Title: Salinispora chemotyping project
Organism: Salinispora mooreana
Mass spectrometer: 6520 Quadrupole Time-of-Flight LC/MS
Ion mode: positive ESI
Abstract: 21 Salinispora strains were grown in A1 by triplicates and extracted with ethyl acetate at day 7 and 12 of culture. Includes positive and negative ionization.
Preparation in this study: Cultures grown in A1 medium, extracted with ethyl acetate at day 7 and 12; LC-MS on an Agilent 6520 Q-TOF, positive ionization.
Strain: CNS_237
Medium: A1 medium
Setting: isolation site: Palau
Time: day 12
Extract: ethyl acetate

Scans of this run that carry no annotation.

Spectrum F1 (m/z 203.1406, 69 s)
100.0741/27
100.0872/8
114.0873/37
115.9005/13
120.0442/100
120.0693/17
130.0861/81
147.0781/24
193.1286/6

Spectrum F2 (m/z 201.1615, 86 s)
118.1023/7
128.1067/100
128.1464/6
145.1294/41
153.0603/19
160.8758/9
198.2542/5

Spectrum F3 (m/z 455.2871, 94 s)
237.8178/8
237.9291/16
237.9520/6
239.1388/100
239.1774/8
240.1408/27
240.1740/6

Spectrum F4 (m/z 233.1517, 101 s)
100.0751/58
102.0916/21
135.1142/16
177.1249/100
177.1702/4
190.0718/5
191.1365/32
214.1549/11
214.1723/5
233.1490/46

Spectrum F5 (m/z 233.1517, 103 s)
100.0759/45
102.0901/56
126.0930/30
135.1139/17
144.0990/12
176.1907/7
177.1246/100
177.1507/23
177.1806/6
177.2098/7
191.1405/45
191.1796/5
191.2232/4
233.1512/53

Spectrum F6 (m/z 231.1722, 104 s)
102.0928/100
119.1189/8
158.1167/11
175.1461/33

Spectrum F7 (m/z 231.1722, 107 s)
102.0913/100
119.1217/15
157.1287/10
161.0790/5
175.1456/21

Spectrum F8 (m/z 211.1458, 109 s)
113.9718/6
114.0880/24
114.8520/2
115.0936/36
124.1106/5
138.1288/29
154.0746/50
154.1255/5
155.1527/15
155.1857/2
165.1375/12
165.1658/3
166.1311/13
183.1499/47
183.2059/3
183.8777/4
194.1168/6
211.1457/100

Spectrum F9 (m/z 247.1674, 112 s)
100.0768/46
100.0890/27
102.0923/12
135.1128/18
175.1438/10
191.1416/100
192.1386/8
247.1669/35

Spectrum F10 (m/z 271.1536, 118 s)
165.0893/92
195.1004/100
196.9335/4
253.1975/9

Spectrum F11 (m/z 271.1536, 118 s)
123.0626/17
136.0488/10
163.0740/21
165.0884/100
197.1142/10

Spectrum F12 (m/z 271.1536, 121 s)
153.0818/9
165.0564/10
165.0883/77
195.1015/100

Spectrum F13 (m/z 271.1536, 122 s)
165.0914/100
165.1234/12
165.1547/7
166.0926/40

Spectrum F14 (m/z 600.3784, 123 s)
158.1180/59
356.1772/12
597.5751/5
600.3771/100

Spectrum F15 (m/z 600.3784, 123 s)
117.1101/11
158.1175/100
462.4064/5
568.2494/11

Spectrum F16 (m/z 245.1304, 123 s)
116.8905/1
120.0818/19
120.1112/2
172.1090/12
172.1451/1
217.1361/15
217.1557/5
218.1324/5
226.9284/1
245.1312/100

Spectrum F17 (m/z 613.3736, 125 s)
116.0708/20
116.1085/39
158.1172/100

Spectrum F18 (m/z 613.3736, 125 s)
113.0595/29
113.0815/5
114.0910/24
116.0703/100
116.1143/10
158.1190/57

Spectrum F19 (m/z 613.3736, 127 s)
100.0772/5
113.0573/11
116.0342/14
116.1058/20
158.1177/100
159.1195/23
613.3765/29

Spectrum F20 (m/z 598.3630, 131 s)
100.0733/9
101.0785/17
113.0592/37
113.0702/19
116.0709/39
116.1087/20
158.1189/100
158.1550/7
158.1704/4
159.0895/5
159.1219/31

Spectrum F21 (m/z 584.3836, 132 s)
116.0691/3
158.1174/27
580.5479/2
584.3837/100

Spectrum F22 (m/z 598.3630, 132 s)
158.0618/3
158.1193/31
595.3995/2
598.3616/100

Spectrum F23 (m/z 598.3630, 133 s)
116.0692/11
116.0913/2
158.1190/32
158.1561/2
595.0098/4
598.3613/100

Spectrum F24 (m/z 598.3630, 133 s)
113.0602/17
114.0930/17
114.1127/5
116.0718/46
158.1190/100

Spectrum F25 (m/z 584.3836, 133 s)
116.0692/11
158.1161/52
584.3832/100

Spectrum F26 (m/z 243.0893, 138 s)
130.0684/8
170.0704/37
172.0860/64
172.2135/16
196.9482/10
198.0688/100
198.1268/8
200.0846/35
200.1154/6
213.1171/31
226.0640/12
243.0894/98

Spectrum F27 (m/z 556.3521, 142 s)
102.0902/20
144.1035/95
146.0825/16
160.0998/6
175.1438/6
245.1562/20
245.1723/9
493.3311/4
538.3445/8
556.3517/100

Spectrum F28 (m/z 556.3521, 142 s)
102.0563/9
113.0561/5
128.0690/11
144.1028/100
145.1037/13
146.0888/7
305.2491/5
556.3480/9

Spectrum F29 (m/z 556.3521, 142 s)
100.0740/60
100.1042/5
102.0540/70
128.0668/28
144.1013/100
215.1805/28
400.2117/16

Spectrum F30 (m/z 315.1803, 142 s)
163.0743/100
177.0881/37
207.0962/16
209.1164/19
239.1274/64
285.1669/14
